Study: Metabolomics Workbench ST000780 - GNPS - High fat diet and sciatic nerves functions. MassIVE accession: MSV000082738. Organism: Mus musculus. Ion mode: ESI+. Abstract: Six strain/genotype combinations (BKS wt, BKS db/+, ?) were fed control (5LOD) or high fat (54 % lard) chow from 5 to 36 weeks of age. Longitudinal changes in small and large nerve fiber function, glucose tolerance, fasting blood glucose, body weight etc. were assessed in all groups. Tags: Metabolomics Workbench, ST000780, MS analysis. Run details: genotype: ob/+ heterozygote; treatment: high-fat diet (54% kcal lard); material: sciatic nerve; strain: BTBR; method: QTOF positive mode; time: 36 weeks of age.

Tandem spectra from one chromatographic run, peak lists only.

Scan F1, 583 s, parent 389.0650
116.9685|0.28,134.9785|0.05,195.0363|1.00,371.0544|0.18,389.0647|0.06

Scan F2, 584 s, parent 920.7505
465.3574|0.08,467.3730|0.09,491.3737|0.12,575.5029|0.31,601.5187|0.15,603.5339|0.72,605.5453|0.11,735.6354|0.09,757.6321|0.09,764.6378|0.09,775.6666|0.15,885.7879|0.24,903.7982|0.09,920.7534|1.00

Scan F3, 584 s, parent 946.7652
491.3731|0.18,493.3865|0.11,501.3934|0.08,503.4081|0.08,505.4233|0.05,507.3666|0.06,599.5004|0.09,601.5167|0.25,603.5315|0.05,761.6537|0.06,783.6468|0.12,790.6532|0.07,801.6840|0.16,946.7673|1.00

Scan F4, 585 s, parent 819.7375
519.4347|0.56,520.4411|0.70,521.4465|1.00,522.4494|0.92,547.4628|0.66,548.4684|0.67,573.4829|0.43,574.4854|0.57,575.4935|0.57,576.4970|0.59,601.5087|0.41,602.5146|0.49,604.5234|0.44,802.6899|0.79

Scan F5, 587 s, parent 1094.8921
184.0727|0.06,195.0352|0.03,900.7365|0.96,1059.8853|0.08,1076.9128|0.03,1077.9037|0.03,1094.8860|1.00

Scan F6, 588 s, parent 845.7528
184.0733|0.40,546.4557|0.44,547.4623|0.78,548.4693|0.81,549.4769|0.45,550.4803|0.37,572.4706|0.37,573.4778|0.73,574.4830|0.82,575.4915|0.38,576.4950|0.34,600.4981|0.39,602.5126|0.29,828.7048|1.00

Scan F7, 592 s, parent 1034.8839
195.0364|0.05,264.2686|0.05,572.5791|0.01,590.5820|0.02,602.5876|0.02,604.6014|0.01,616.6011|0.08,618.6228|0.04,634.6118|0.03,798.6633|0.03,975.6835|0.02,1016.8774|0.52,1034.8933|1.00

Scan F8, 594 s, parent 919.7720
573.4836|0.64,574.4890|1.00,598.4872|0.23,599.4997|0.20,600.5045|0.26,603.5321|0.22,604.5346|0.48,618.5150|0.30,619.5267|0.48,620.5307|0.99,621.4871|0.19,622.4847|0.42,648.5030|0.30,902.7498|0.81

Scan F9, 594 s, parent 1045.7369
116.9678|0.05,195.0361|1.00,1045.7291|0.54

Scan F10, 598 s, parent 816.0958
125.0005|0.05,184.0740|1.00,516.5043|0.09,516.5317|0.04,519.4453|0.05,543.4368|0.05,545.4601|0.04,549.4959|0.05,573.4814|0.07,575.5018|0.04,604.0444|0.05,798.7049|0.05,798.7579|0.06,798.8027|0.05

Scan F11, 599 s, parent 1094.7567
184.0734|0.04,427.3065|0.05,428.3084|0.06,631.6198|0.05,632.6265|0.05,648.6277|0.06,649.6290|0.15,650.6358|0.12,668.6456|0.04,900.7377|0.87,1075.9263|0.04,1076.9323|1.00,1077.9427|0.04,1094.7687|0.24

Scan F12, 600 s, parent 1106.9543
195.0363|0.04,253.0892|0.18,254.0922|0.03,604.5978|0.02,630.6092|0.02,792.6774|0.02,870.6980|0.02,912.7814|0.04,1030.9084|0.11,1048.9116|0.03,1071.9189|0.02,1071.9429|0.02,1088.9258|0.07,1106.9525|1.00

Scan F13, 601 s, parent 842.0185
184.0742|0.60,543.4425|0.17,543.4553|0.36,545.4535|0.62,569.4510|0.21,571.4694|0.41,571.4996|0.14,573.4701|0.21,573.5029|0.14,575.5001|1.00,577.5239|0.34,597.4877|0.22,824.7780|0.34,825.7597|0.21

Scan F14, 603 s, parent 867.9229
184.0723|0.26,523.4747|0.31,568.5089|0.26,571.4699|0.26,574.4739|0.26,597.4804|0.46,599.5137|0.30,600.5151|0.34,601.5131|0.74,850.6937|0.24,850.7515|0.24,850.8112|0.32,853.7025|0.48,853.7540|1.00

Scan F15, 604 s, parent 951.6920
491.3745|0.17,493.3872|1.00,494.3914|0.93,509.3842|0.31,510.3889|0.38,573.4877|0.21,602.5233|0.17,603.5327|0.35,604.5387|0.61,620.5330|0.34,764.6686|0.19,774.6436|0.26,775.6642|0.54,951.6796|0.93

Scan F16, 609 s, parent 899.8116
263.2357|0.03,577.5115|0.03,597.4854|0.03,598.4880|0.13,599.4963|0.43,600.5031|0.72,601.5103|0.86,602.5158|1.00,603.5220|0.29,604.5280|0.22,864.7416|0.07,881.7508|0.04,882.7528|0.95,896.8952|0.03

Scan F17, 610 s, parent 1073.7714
116.9678|0.04,195.0359|1.00,879.7214|0.04,1073.7600|0.97

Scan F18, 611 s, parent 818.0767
184.0734|1.00,185.0788|0.13,186.0818|0.13,337.2727|0.08,518.5359|0.14,520.5419|0.14,521.4678|0.20,521.4855|0.07,547.4724|0.21,573.4702|0.22,575.4972|0.07,601.5294|0.10,760.5947|0.20,800.7925|0.25

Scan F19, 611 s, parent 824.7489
523.4647|0.04,524.4675|0.07,525.4736|0.06,526.4817|0.08,548.4756|0.04,549.4828|0.11,550.4791|0.16,551.4907|0.17,552.4973|0.11,553.5057|0.05,577.5084|0.08,578.5116|0.12,579.5191|0.11,824.7505|1.00

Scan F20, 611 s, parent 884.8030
261.2206|0.02,263.2367|0.02,337.2728|0.02,585.4865|0.25,587.5024|1.00,589.5183|0.20,597.4859|0.08,599.5031|0.69,601.5176|0.15,613.5153|0.03,849.7336|0.04,851.7026|0.02,867.7413|0.42

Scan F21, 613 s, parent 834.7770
535.4714|0.76,537.4850|0.29,547.4709|0.21,549.4871|0.47,561.4871|0.60,563.5030|1.00,575.5031|0.80,577.5157|0.04,589.5190|0.28,603.5323|0.11,817.7266|0.06

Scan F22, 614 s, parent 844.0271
184.0734|1.00,545.4540|0.08,546.4514|0.21,547.4739|0.65,571.4518|0.08,571.4754|0.13,573.4920|0.52,575.5020|0.24,577.5157|0.09,601.5159|0.11,659.5934|0.07,808.6617|0.07,826.7986|0.13,827.7311|0.16

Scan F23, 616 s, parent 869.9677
184.0758|0.75,263.2282|0.35,571.4559|0.41,571.4816|0.46,573.4791|0.74,574.4830|1.00,597.4891|0.98,598.4840|0.53,599.4894|0.60,600.5123|0.51,601.5093|0.38,602.5254|0.33,852.7068|0.70,853.7209|0.56

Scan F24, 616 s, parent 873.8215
263.2377|0.11,573.4843|0.62,574.4871|0.80,575.4980|0.83,576.5015|1.00,577.5165|0.17,578.5186|0.28,599.4998|0.59,600.5027|0.84,601.5158|0.57,602.5173|0.82,604.5345|0.11,838.7335|0.16,856.7404|0.88

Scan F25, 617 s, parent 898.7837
261.2221|0.06,263.2375|0.13,265.2534|0.06,337.2746|0.09,339.2898|0.10,599.4981|0.88,601.5126|0.99,602.9178|0.06,603.1234|0.08,603.5270|0.27,863.7438|0.18,881.7504|1.00,895.9014|0.09,898.7759|0.62

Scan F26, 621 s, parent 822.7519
239.2374|0.05,265.2531|0.03,313.2744|0.03,521.4561|0.03,523.4680|0.65,547.7297|0.03,549.4828|1.00,550.4707|0.03,551.0217|0.06,551.4988|0.58,577.5141|0.73,805.7241|0.05,820.1119|0.04,822.7462|0.37

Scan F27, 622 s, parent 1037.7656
116.9668|0.04,195.0361|1.00,550.4841|0.04,843.6509|0.11,849.7642|0.07,853.7100|0.04,853.7477|0.04,854.7864|0.02,875.7803|0.02,879.7334|0.45,879.7714|0.11

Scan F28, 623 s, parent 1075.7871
116.9672|0.05,195.0362|0.91,880.7367|0.04,881.7479|0.28,1075.7825|1.00

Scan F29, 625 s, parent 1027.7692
116.9693|0.05,144.1020|0.03,195.0361|0.88,196.0394|0.20,1027.7776|1.00

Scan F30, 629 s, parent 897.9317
261.2251|0.03,263.2351|0.05,575.5064|0.05,576.4982|0.04,597.4850|0.14,598.4864|0.22,599.5007|0.47,600.5054|1.00,601.5140|0.26,602.5166|0.26,603.5260|0.04,862.7233|0.04,880.7450|0.54,894.8789|0.03

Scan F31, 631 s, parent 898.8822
263.2375|0.03,339.2895|0.02,577.5164|0.02,599.5016|0.76,601.5164|1.00,603.5328|0.11,863.7395|0.05,881.7562|0.40,895.9001|0.02

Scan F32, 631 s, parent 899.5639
263.2366|0.03,599.5023|0.40,600.5056|0.71,601.5179|0.60,602.5203|1.00,603.5344|0.06,604.5342|0.09,864.7514|0.04,882.7585|0.51

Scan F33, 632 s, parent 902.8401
263.2370|0.04,264.2408|0.03,265.2518|0.04,339.2884|0.04,340.2923|0.03,600.5046|0.09,601.5149|0.52,602.5179|0.93,603.5218|1.00,604.5340|0.66,605.5370|0.66,867.7670|0.07,885.7773|0.48,899.9062|0.05

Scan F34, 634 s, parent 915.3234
599.5016|0.05,601.5148|0.85,602.5220|0.26,603.5343|0.12,610.8698|0.05,611.8788|0.06,615.5328|1.00,616.5364|0.32,617.5488|0.75,618.5505|0.26,897.7891|0.15,898.7949|0.11,905.7560|0.05,915.3327|0.11

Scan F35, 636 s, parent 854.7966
551.5023|0.01,552.5041|0.04,553.5061|0.10,554.5117|0.12,555.5129|0.07,577.5207|0.02,578.5195|0.08,579.5198|0.25,580.5258|0.30,581.5293|0.22,852.0438|0.01,854.7942|1.00

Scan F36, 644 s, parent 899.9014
263.2383|0.03,339.2897|0.02,565.5191|0.04,577.5161|0.04,578.5218|0.03,591.5378|0.03,599.5018|0.34,600.5055|0.70,601.5173|0.62,602.5220|1.00,603.5308|0.10,604.5370|0.08,864.7485|0.04,882.7612|0.48

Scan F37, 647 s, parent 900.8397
263.2378|0.05,265.2531|0.05,339.2896|0.05,599.5016|0.10,599.5822|0.03,601.5145|1.00,603.5295|0.70,605.5464|0.02,865.7618|0.05,883.7704|0.33,897.9057|0.04

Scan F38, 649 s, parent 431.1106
116.9691|0.20,134.9787|0.04,195.0369|0.78,237.0836|1.00,431.1132|0.06

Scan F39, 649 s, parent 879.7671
239.2381|0.03,265.2533|0.04,266.2568|0.02,552.5065|0.03,576.6683|0.02,577.5154|0.76,578.5186|1.00,579.5295|0.69,580.5328|0.85,604.5355|0.04,605.5460|0.75,606.5495|1.00,862.7892|0.07,876.9940|0.06

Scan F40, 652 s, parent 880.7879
577.5174|0.31,578.5204|0.85,579.5243|1.00,580.5353|0.70,581.5384|0.69,605.5489|0.28,606.5514|0.81,607.5545|0.90,863.7883|0.04,877.9834|0.04

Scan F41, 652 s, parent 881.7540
577.5173|0.12,578.5200|0.51,579.5255|0.93,580.5311|1.00,581.5393|0.70,582.5416|0.50,599.4991|0.04,605.5490|0.09,606.5520|0.44,607.5551|0.86,608.5580|0.69,625.5122|0.03,864.7974|0.04,878.9794|0.03

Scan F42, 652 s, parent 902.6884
265.2526|0.06,339.2898|0.05,601.5161|0.32,602.5212|0.03,603.5288|1.00,604.5629|0.06,604.9347|0.03,605.1417|0.09,605.3347|0.02,605.5425|0.30,629.5484|0.04,867.7726|0.03,885.7858|0.21,899.9160|0.04

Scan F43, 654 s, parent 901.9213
579.5342|0.02,600.5073|0.03,601.5179|0.55,602.5216|1.00,603.5339|0.31,604.5369|0.56,866.7631|0.03,884.7755|0.19

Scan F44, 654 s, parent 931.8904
601.5190|0.08,602.5228|0.14,603.5345|0.52,604.5373|0.73,605.5507|0.06,606.5538|0.10,629.5507|0.12,630.5539|0.24,631.5648|0.71,632.5673|1.00,633.5850|0.11,634.5864|0.22,914.8236|0.19,928.8563|0.04

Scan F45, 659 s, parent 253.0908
59.0632|0.47,88.9364|0.03,114.9515|0.03,116.9684|0.82,134.9789|0.06,152.9895|0.03,195.0364|1.00,253.0904|0.10

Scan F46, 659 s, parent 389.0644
116.9685|0.28,134.9786|0.04,195.0363|1.00,371.0540|0.17,389.0637|0.06

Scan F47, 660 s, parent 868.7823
579.5328|0.31,580.5358|0.94,581.5394|1.00

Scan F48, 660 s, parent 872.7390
184.0735|0.11,573.4855|0.11,575.5026|0.18,577.5189|0.01,580.5364|0.01,581.5468|0.01,599.5017|0.08,601.5160|0.11,602.5152|0.01,687.6279|0.01,855.7400|0.05,869.9551|0.01,872.7462|1.00

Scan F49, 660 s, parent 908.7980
578.5225|0.01,579.5258|0.02,580.5295|0.01,604.5362|0.03,605.5469|0.09,606.5503|0.23,607.5564|0.27,608.5630|0.14,609.5681|0.12,625.5157|0.01,626.5198|0.02,634.5810|0.02,635.5829|0.03,908.7855|1.00

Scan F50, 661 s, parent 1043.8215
116.9681|0.06,195.0363|1.00,909.7727|0.03,961.8063|0.03,983.7606|0.26,984.7581|0.04,1043.8174|0.85

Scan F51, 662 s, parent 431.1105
116.9683|0.18,134.9781|0.03,195.0363|0.74,237.0832|1.00,431.1129|0.08

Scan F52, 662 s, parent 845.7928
184.0733|0.38,546.5291|0.08,547.5442|0.24,548.4734|0.11,548.5452|0.43,563.5403|0.29,565.5577|0.05,573.4874|0.08,573.5606|0.12,574.4874|0.15,574.5628|0.26,589.5488|0.09,828.7848|0.09,845.8053|1.00

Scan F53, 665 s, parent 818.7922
184.0733|0.09,519.5146|0.19,521.4628|0.06,521.5302|0.54,545.5284|0.12,547.4712|0.11,547.5441|0.25,561.5567|0.04,573.4875|0.05,573.5566|0.17,601.5170|0.04,633.5856|0.12,760.5841|0.24,818.7912|1.00

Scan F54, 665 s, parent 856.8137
263.2371|0.02,557.5251|0.12,559.5438|1.00,561.5583|0.13,839.7827|0.23

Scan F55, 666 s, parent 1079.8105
116.9686|0.05,195.0364|0.91,884.7804|0.03,885.7791|0.19,1079.8126|1.00

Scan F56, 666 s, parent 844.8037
184.0738|0.50,545.5245|0.18,547.4733|0.16,547.5425|1.00,549.5593|0.10,559.5449|0.05,571.5424|0.07,573.4846|0.24,573.5583|0.50,599.5040|0.06,659.5960|0.07,827.7120|0.06,827.7848|0.16,844.8054|0.97

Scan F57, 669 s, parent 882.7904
535.5427|0.71,561.5566|0.10,578.5182|0.06,579.5302|0.36,580.5364|0.99,581.5386|1.00,583.5477|0.07,599.4992|0.06,600.5009|0.08,607.5620|0.14,608.5660|0.52,609.5670|0.84,865.7976|0.25,879.9790|0.05

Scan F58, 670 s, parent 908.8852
561.5590|0.20,577.5184|0.02,578.5197|0.05,579.5261|0.06,604.5361|0.02,605.5485|0.28,606.5526|0.83,607.5569|1.00,608.5679|0.39,609.5701|0.48,634.5845|0.06,635.5870|0.08,891.8167|0.08,905.9346|0.03

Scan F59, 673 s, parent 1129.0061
547.4738|0.01,549.4861|0.03,573.4846|0.08,575.5029|0.22,577.5181|0.11,599.5029|0.03,601.5186|0.09,603.5319|0.08,829.7250|0.17,831.7426|0.07,855.7416|0.32,857.7589|0.06,1111.9830|0.06,1129.0085|1.00

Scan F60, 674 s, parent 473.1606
116.9685|0.18,134.9779|0.03,152.9932|0.02,195.0359|0.87,237.0829|1.00,279.0945|0.10,473.1558|0.21

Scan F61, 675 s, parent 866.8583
564.5389|0.05,565.5474|0.11,566.5574|0.14,567.5615|0.15,578.5206|0.02,579.5329|1.00,591.5701|0.03,592.5723|0.10,593.5748|0.13,849.8149|0.06

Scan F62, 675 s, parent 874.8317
263.2371|0.03,265.2517|0.02,573.4842|0.03,575.5010|1.00,576.5052|0.04,577.5167|0.66,601.5170|0.79,603.5325|0.37,689.6415|0.14,839.7466|0.02,857.7553|0.17,871.9791|0.02

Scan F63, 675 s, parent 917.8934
59.0633|0.08,575.5008|0.14,576.5063|0.16,601.5201|0.07,602.5212|0.10,617.5845|0.45,618.5885|0.90,619.6003|0.47,620.6041|1.00,643.5983|0.18,644.6040|0.46,645.6156|0.09,646.6182|0.25,900.8419|0.41

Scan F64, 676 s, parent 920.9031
575.5773|0.11,577.5190|0.27,591.5340|0.08,593.5454|0.03,604.5361|0.05,605.5474|0.78,607.5645|0.08,619.5643|0.87,620.5697|0.15,621.5778|1.00,633.5804|0.09,647.5959|0.33,649.6094|0.07,903.8415|0.04

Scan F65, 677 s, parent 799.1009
217.0177|0.62,393.0369|0.04,411.0458|1.00,587.0622|0.05,605.0720|0.36,799.0988|0.21

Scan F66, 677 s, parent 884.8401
535.5458|0.04,559.5389|0.01,561.5563|0.02,585.5579|0.13,587.5749|0.51,589.5872|0.04,599.5009|0.01,611.5775|0.02,867.8131|0.15,884.8327|1.00

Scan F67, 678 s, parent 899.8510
59.0637|0.03,263.2375|0.02,599.5012|0.39,600.5056|0.69,601.5176|0.52,602.5209|1.00,603.5292|0.04,604.5353|0.07,864.7429|0.04,882.7603|0.50

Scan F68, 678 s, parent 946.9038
59.0625|0.06,575.5009|0.09,577.5223|0.04,603.5309|0.45,619.5607|0.07,631.5605|0.08,633.5786|0.06,645.5799|0.09,646.6028|0.04,647.5953|1.00,649.6088|0.15,673.6127|0.13,675.6212|0.06,929.8513|0.04

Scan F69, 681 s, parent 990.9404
100.1134|0.06,603.0272|0.03,604.5264|0.01,605.5441|0.02,606.5379|0.01,607.5480|0.01,689.6335|0.02,690.6329|0.03,691.6356|0.01,797.0536|0.04,905.7535|0.07,908.7704|0.11,973.0765|0.01,990.9318|1.00

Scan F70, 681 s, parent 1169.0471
575.5007|0.03,587.4991|0.04,589.5159|0.04,601.5209|0.07,603.5319|0.05,613.5125|0.04,615.5351|0.03,867.7448|0.02,869.7538|0.21,871.7753|0.05,881.7562|0.03,895.7704|0.15,897.7784|0.03,1169.0322|1.00

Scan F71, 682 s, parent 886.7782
184.0741|0.03,575.5030|0.02,577.5191|0.01,587.5011|0.09,587.5739|0.19,588.5806|0.03,589.5204|0.08,589.5871|0.11,599.4998|0.02,601.5168|0.08,603.5319|0.01,869.7689|0.03,869.8249|0.04,886.7859|1.00

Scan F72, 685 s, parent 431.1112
116.9682|0.18,134.9783|0.03,195.0360|0.69,237.0830|1.00,431.1098|0.07

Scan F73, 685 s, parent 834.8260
257.2472|0.03,533.5250|0.02,535.5424|1.00,561.5580|0.87,563.5742|0.09,817.7993|0.04,834.8208|0.56

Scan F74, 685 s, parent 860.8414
265.2520|0.03,559.5439|0.02,561.5573|1.00,563.5742|0.21,587.5750|0.15,589.5903|0.11,843.8129|0.07,860.8348|0.50

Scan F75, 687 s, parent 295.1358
116.9682|0.56,134.9780|0.07,152.9893|0.03,195.0359|1.00,196.0408|0.03,237.0836|0.98,295.1353|0.03

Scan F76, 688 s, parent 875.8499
59.0626|0.03,575.5015|0.58,575.5690|0.09,576.5056|1.00,576.5728|0.13,577.5174|0.33,578.5198|0.59,601.5173|0.37,602.5214|0.78,603.5331|0.15,604.5364|0.32,690.6441|0.17,858.7603|0.19,872.9805|0.04

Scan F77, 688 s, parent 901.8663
59.0626|0.03,600.5069|0.03,601.5179|0.56,602.5205|1.00,603.5326|0.29,604.5349|0.50,866.7653|0.02,884.7736|0.19,898.9088|0.03

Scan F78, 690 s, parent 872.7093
184.0732|0.38,263.2355|0.03,573.4852|0.66,573.5579|0.14,575.5007|1.00,575.5698|0.19,577.5168|0.07,599.5009|0.44,601.5162|0.64,603.5260|0.03,687.6259|0.10,837.7374|0.03,855.7366|0.35,869.9501|0.03

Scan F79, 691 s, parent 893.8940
552.5078|0.02,577.5159|0.10,578.5203|0.19,591.5681|0.07,592.5739|0.14,593.5845|0.52,594.5891|1.00,605.5439|0.02,606.5526|0.05,619.6005|0.39,620.6036|0.94,621.6206|0.02,622.6241|0.03,876.8408|0.25

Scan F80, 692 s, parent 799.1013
217.0178|0.58,393.0381|0.04,411.0464|1.00,587.0653|0.04,605.0710|0.29,799.1017|0.16

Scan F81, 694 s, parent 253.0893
59.0631|0.45,88.9379|0.03,114.9535|0.03,116.9682|0.78,134.9778|0.07,152.9883|0.03,195.0364|1.00,253.0903|0.10

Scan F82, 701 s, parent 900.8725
599.5013|0.03,601.5162|1.00,602.5222|0.03,603.5319|0.56,883.7702|0.16

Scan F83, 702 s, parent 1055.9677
59.0626|0.04,116.9678|0.01,195.0358|0.24,196.0393|0.04,237.0852|0.01,601.5192|0.09,603.5386|0.05,881.7413|0.02,882.7404|0.01,883.7635|0.02,893.8330|0.03,909.8004|0.01,1011.7264|0.01,1055.9618|1.00

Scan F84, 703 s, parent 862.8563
533.5265|0.03,535.5449|0.03,561.5591|0.18,563.5007|0.02,563.5741|1.00,577.5177|0.02,589.5191|0.02,589.5903|0.60,591.6052|0.10,845.8283|0.04,862.8539|0.95

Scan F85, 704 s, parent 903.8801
601.5137|0.04,602.5197|0.09,603.5322|0.56,604.5358|1.00,605.5444|0.04,606.5506|0.07,886.7911|0.07

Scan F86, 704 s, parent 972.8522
88.0767|0.06,100.1141|0.01,577.5037|0.01,603.5320|0.02,617.5773|0.01,631.5601|0.03,645.6198|0.16,673.6468|0.28,674.6626|0.02,825.5634|0.03,873.7064|0.02,912.5940|0.04,955.9022|0.05,972.8509|1.00

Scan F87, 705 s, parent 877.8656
575.5045|0.03,576.5057|0.07,577.5190|0.57,578.5227|1.00,579.5288|0.03,580.5347|0.04,603.5345|0.32,604.5386|0.67,606.5551|0.02,860.7772|0.05,874.9839|0.03

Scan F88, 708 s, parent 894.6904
551.5046|0.02,565.5563|0.02,579.5361|0.03,593.5865|0.14,595.5908|0.01,597.4877|0.01,621.6145|0.32,689.6435|0.02,711.6262|0.08,835.6167|0.13,877.8593|0.04,894.6885|1.00

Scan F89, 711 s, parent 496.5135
72.0824|0.01,184.0738|0.01,217.0201|0.01,259.0670|0.03,260.0678|0.04,408.4200|0.15,414.2717|0.01,422.4434|0.05,425.4487|0.03,439.4809|0.01,455.3178|0.01,479.3905|0.02,479.4915|0.15,496.5182|1.00

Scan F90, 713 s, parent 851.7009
550.4935|0.02,550.5670|0.03,551.5009|0.23,552.5048|0.39,577.5160|0.51,577.5856|0.04,578.5214|1.00,578.5898|0.09,851.7099|0.66

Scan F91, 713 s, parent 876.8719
575.5016|0.08,575.5757|0.02,576.5060|0.07,577.5175|1.00,577.5908|0.06,578.5216|0.04,579.5255|0.07,602.5198|0.05,603.5333|0.70,603.6051|0.03,605.5421|0.04,605.6219|0.03,691.6486|0.02,859.7692|0.05
